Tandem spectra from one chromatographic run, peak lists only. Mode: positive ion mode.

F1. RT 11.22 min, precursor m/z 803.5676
521.307	12
522.303	3
523.329	7
803.566	100

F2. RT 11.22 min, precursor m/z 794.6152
793.501	1
794.614	100

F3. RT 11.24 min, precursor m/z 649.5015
183.167	5
211.133	8
411.343	5
427.342	10
439.385	6
449.331	12
450.322	6
461.357	6
647.485	34
649.500	100

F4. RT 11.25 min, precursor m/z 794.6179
794.612	100

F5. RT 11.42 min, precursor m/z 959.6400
591.366	3
649.405	3
823.538	4
937.146	4
957.162	5
957.667	5
959.638	100

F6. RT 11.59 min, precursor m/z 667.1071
394.237	7
467.316	7
652.101	7
667.106	100

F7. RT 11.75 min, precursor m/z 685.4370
609.398	1
685.436	100

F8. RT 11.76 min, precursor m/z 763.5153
101.070	100
102.072	7
120.965	10
164.008	20
599.511	13
621.488	28
622.485	9
719.470	11
761.596	10
763.510	12

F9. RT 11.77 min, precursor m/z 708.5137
495.267	67
496.269	14
551.330	100
552.332	45
607.391	92
608.396	51
609.407	11
663.455	77
664.457	43
665.464	11

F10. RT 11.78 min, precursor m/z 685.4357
685.436	100

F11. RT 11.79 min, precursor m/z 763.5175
101.070	100
102.072	3
164.008	13
599.503	7
621.487	10
622.489	3
719.460	7
763.516	4

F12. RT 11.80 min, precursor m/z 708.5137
495.265	67
496.267	14
551.327	88
552.332	28
553.336	12
607.390	100
608.398	43
609.395	10
663.454	75
664.458	31

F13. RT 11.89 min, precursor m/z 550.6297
550.628	100

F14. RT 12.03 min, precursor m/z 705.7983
475.299	5
481.299	5
641.512	21
642.517	6
690.140	9
690.462	10
690.790	11
703.549	13
705.800	100

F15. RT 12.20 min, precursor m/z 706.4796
321.241	5
703.543	29
704.551	12
706.483	100

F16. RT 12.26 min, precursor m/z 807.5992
523.324	11
605.476	5
807.597	100

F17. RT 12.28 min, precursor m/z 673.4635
383.313	17
405.301	7
411.329	3
439.369	4
461.357	6
605.351	3
605.477	100
606.481	35
607.484	5

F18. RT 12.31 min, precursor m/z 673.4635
383.317	16
384.321	4
405.297	10
439.383	10
440.386	4
461.358	4
605.475	100
606.480	40
607.483	8

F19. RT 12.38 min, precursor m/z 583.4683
303.233	6
583.469	100

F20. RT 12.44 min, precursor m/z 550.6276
550.629	100

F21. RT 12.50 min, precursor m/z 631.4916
327.251	11
521.457	7
522.445	10
631.492	100

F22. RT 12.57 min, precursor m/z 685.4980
90.978	5
383.317	7
409.336	7
617.511	100
618.516	45
619.516	14
620.525	3
683.431	6
683.526	9

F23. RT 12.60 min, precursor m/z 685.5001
90.976	5
617.511	100
618.515	42
619.514	9
683.542	4

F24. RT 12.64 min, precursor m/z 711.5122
643.528	100
644.525	53
645.535	6
647.553	4

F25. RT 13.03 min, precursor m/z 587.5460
587.398	2
587.549	100

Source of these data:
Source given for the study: food metagenome
MS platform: maXis
Preparation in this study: Ethanol extraction of food; C18 reversed-phase UHPLC, Bruker maXis Impact QTOF, positive polarity LC-MS/MS.
Run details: material: Kit_Kat; extract: ethanol; method: C18 RP-UHPLC, positive mode, maXis Impact
Data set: GFOP - Food - Plate23 candy complex
